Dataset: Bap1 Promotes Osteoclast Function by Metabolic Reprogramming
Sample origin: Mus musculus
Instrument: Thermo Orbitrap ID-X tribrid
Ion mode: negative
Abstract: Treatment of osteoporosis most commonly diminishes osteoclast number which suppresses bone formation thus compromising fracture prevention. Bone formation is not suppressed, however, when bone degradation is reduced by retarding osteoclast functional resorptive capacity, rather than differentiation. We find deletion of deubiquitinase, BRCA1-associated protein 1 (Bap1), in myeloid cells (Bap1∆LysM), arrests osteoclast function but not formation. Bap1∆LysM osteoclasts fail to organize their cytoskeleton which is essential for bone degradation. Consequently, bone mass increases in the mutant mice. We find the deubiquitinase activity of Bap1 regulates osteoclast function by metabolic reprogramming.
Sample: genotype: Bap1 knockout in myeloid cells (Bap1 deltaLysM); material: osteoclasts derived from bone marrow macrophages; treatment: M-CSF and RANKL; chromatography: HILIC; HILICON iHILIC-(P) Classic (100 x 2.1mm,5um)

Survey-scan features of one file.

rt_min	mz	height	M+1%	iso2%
2.26	212.018	2.2e3	-	-
2.26	237.088	2.1e3	-	-
2.29	75.009	3.2e4	-	-
2.29	194.906	2.8e4	-	-
2.29	170.997	8.0e3	-	-
2.29	327.996	3.7e3	-	-
2.29	272.883	3.6e3	-	-
2.29	302.000	3.5e3	-	-
2.29	257.078	3.1e3	-	-
2.29	217.108	2.3e3	-	-
2.29	144.045	2.0e3	-	-
2.29	331.162	1.9e3	-	-
2.29	151.051	1.9e3	-	-
2.29	327.001	1.8e3	-	-
2.29	136.991	1.7e3	-	-
2.32	93.009	2.6e4	-	-
2.32	98.025	2.0e4	-	-
2.32	88.040	1.7e4	-	-
2.32	166.027	7.9e3	-	-
2.32	176.002	6.1e3	-	-
2.32	198.954	5.7e3	-	-
2.32	193.038	5.2e3	-	-
2.32	258.921	5.2e3	-	-
2.32	175.018	4.8e3	-	-
2.32	208.028	3.7e3	-	-
2.32	249.063	3.5e3	-	-
2.32	276.932	3.4e3	-	-
2.32	328.045	3.2e3	-	-
2.32	109.942	2.1e3	-	-
2.32	120.066	2.1e3	-	-
2.32	185.154	2.1e3	-	-
2.32	245.093	1.8e3	-	-
2.32	170.082	1.7e3	-	-
2.32	128.030	1.4e3	-	-
2.35	112.051	3.5e4	-	-
2.35	189.040	1.7e4	-	-
2.35	101.024	1.4e4	-	-
2.35	281.249	9.1e3	-	-
2.35	462.193	5.0e3	25	-
2.35	227.970	3.2e3	-	-
2.35	336.898	2.7e3	-	-
2.35	225.055	2.1e3	-	-
2.35	288.109	2.0e3	-	-
2.35	342.083	1.8e3	-	-
2.35	236.034	1.7e3	-	-
2.35	72.993	1.5e3	-	-
2.35	229.072	1.5e3	-	-
2.35	197.958	1.5e3	-	-
2.38	95.980	3.0e4	-	-
2.38	137.986	2.0e4	-	-
2.38	140.919	6.5e3	-	-
2.38	255.089	5.4e3	-	-
2.38	253.050	3.5e3	-	-
2.38	217.083	2.4e3	-	-
2.38	153.030	2.1e3	-	-
2.38	129.092	1.9e3	-	-
2.38	172.062	1.6e3	-	-
2.38	83.014	1.4e3	-	-
2.38	285.271	1.3e3	-	-
2.41	447.043	3.1e3	-	-
2.41	94.013	1.7e3	-	-
2.41	344.033	1.5e3	-	-
2.44	348.013	1.7e4	10	-
2.44	346.014	1.6e4	-	-
2.44	98.025	1.5e4	-	-
2.44	142.917	7.6e3	-	-
2.44	130.041	4.3e3	-	-
2.44	178.844	3.6e3	-	-
2.44	256.059	3.4e3	-	-
2.44	97.066	3.1e3	-	-
2.44	351.101	1.4e3	-	-
2.47	167.851	4.4e3	-	-
2.47	117.020	4.1e3	-	-
2.47	366.013	3.7e3	-	-
2.47	108.033	3.1e3	-	-
2.47	181.029	3.0e3	-	-
2.47	141.020	2.5e3	-	-
2.47	133.583	2.2e3	-	-
2.47	215.056	1.5e3	-	-
2.50	346.016	1.6e4	-	-
2.50	555.162	6.3e3	-	-
2.50	74.991	5.6e3	-	-
2.50	267.087	3.4e3	-	-
2.50	413.144	3.4e3	-	-
2.50	310.092	2.7e3	-	-
2.50	129.030	2.5e3	-	-
2.50	78.920	2.2e3	-	-
2.50	618.198	2.2e3	-	-
2.50	139.076	2.0e3	-	-
2.50	178.062	1.4e3	-	-
2.53	541.169	2.7e4	35	11
2.53	134.052	1.7e4	-	-
2.53	173.496	1.6e4	-	-
2.53	288.071	1.4e4	14	-
2.53	637.162	1.4e4	-	-
2.53	348.014	1.3e4	13	-
2.53	329.084	8.9e3	-	-
2.53	114.019	8.4e3	-	-
2.53	413.140	8.1e3	-	-
2.53	555.170	7.8e3	-	-
2.53	300.040	7.0e3	-	-
2.53	134.059	6.4e3	-	-
2.53	477.179	6.3e3	-	-
2.53	134.084	5.1e3	-	-
2.53	139.051	5.0e3	-	-
2.53	134.034	4.7e3	-	-
2.53	69.009	4.0e3	-	-
2.53	331.077	3.8e3	-	-
2.53	270.102	3.6e3	-	-
2.53	134.094	3.5e3	-	-
2.53	134.062	2.8e3	-	-
2.53	313.091	2.7e3	-	-
2.53	111.009	2.5e3	-	-
2.53	133.040	2.4e3	-	-
2.53	134.010	2.3e3	-	-
2.53	133.052	2.3e3	-	-
2.53	133.952	2.2e3	-	-
2.53	84.028	2.2e3	-	-
2.53	166.051	2.1e3	-	-
2.53	173.056	1.7e3	-	-
2.53	103.023	1.4e3	-	-
2.55	542.172	8.3e3	35	-
2.55	169.849	6.2e3	-	-
2.55	540.172	6.1e3	-	-
2.55	315.082	4.1e3	-	-
2.55	77.014	3.4e3	-	-
2.55	332.061	3.4e3	-	-
2.55	134.000	2.9e3	-	-
2.55	253.086	2.8e3	-	-
2.55	197.043	2.7e3	-	-
2.55	134.038	2.6e3	-	-
2.55	117.046	2.2e3	-	-
2.55	131.036	1.8e3	-	-
2.58	134.051	2.7e4	-	-
2.58	95.980	2.5e4	-	-
2.58	173.495	1.3e4	-	-
2.58	134.054	1.0e4	-	-
2.58	540.178	9.1e3	-	-
2.58	94.982	8.7e3	-	-
2.58	147.030	7.4e3	-	-
2.58	637.154	6.2e3	-	-
2.58	636.165	2.4e3	-	-
2.58	158.082	1.8e3	-	-
2.61	102.020	3.4e4	-	-
2.61	91.040	2.3e4	-	-
2.61	134.053	8.3e3	-	-
2.61	134.056	6.2e3	-	-
2.61	404.032	2.2e3	-	-
2.61	148.051	1.8e3	-	-
2.61	266.098	1.6e3	-	-
2.61	154.051	1.5e3	-	-
2.64	299.201	4.3e3	-	-
2.64	180.842	3.6e3	-	-
2.64	342.096	3.6e3	-	-
2.64	404.035	2.7e3	-	-
2.64	326.056	2.7e3	-	-
2.64	88.988	2.6e3	-	-
2.64	186.113	2.4e3	-	-
2.64	93.029	2.2e3	-	-
2.67	145.050	8.4e3	-	-
2.67	134.036	6.1e3	-	-
2.67	447.044	3.3e3	-	-
2.67	77.969	2.7e3	-	-
2.67	685.203	1.8e3	-	-
2.70	130.931	2.3e4	-	-
2.70	154.947	1.3e4	-	-
2.70	126.905	1.2e4	-	-
2.70	172.958	1.2e4	-	-
2.70	448.038	1.1e4	-	-
2.70	448.042	1.1e4	-	-
2.70	310.099	6.8e3	-	-
2.70	477.174	3.7e3	-	-
2.70	504.133	3.6e3	-	-
2.70	325.184	3.1e3	-	-
2.70	195.044	2.7e3	-	-
2.70	254.698	2.1e3	-	-
2.70	111.056	1.9e3	-	-
2.70	72.993	1.7e3	-	-
2.70	171.041	1.5e3	-	-
2.73	144.975	3.6e3	-	-
2.73	124.051	2.2e3	-	-
2.73	158.045	1.6e3	-	-
2.73	229.130	1.2e3	-	-
2.76	91.030	2.9e4	-	-
2.76	585.346	6.2e3	50	-
2.76	585.337	3.9e3	-	-
2.76	425.012	3.4e3	-	-
2.76	114.934	3.3e3	-	-
2.76	595.144	3.2e3	-	-
2.76	372.104	2.7e3	-	-
2.76	280.264	2.6e3	-	-
2.76	155.082	1.7e3	-	-
2.79	117.928	1.1e4	-	-
2.79	306.058	3.8e3	-	-
2.79	518.140	2.0e3	-	-
2.79	131.046	1.2e3	-	-
2.82	251.079	1.8e4	18	-
2.82	105.019	1.3e4	-	-
2.82	324.986	1.1e4	-	-
2.82	322.988	1.1e4	-	-
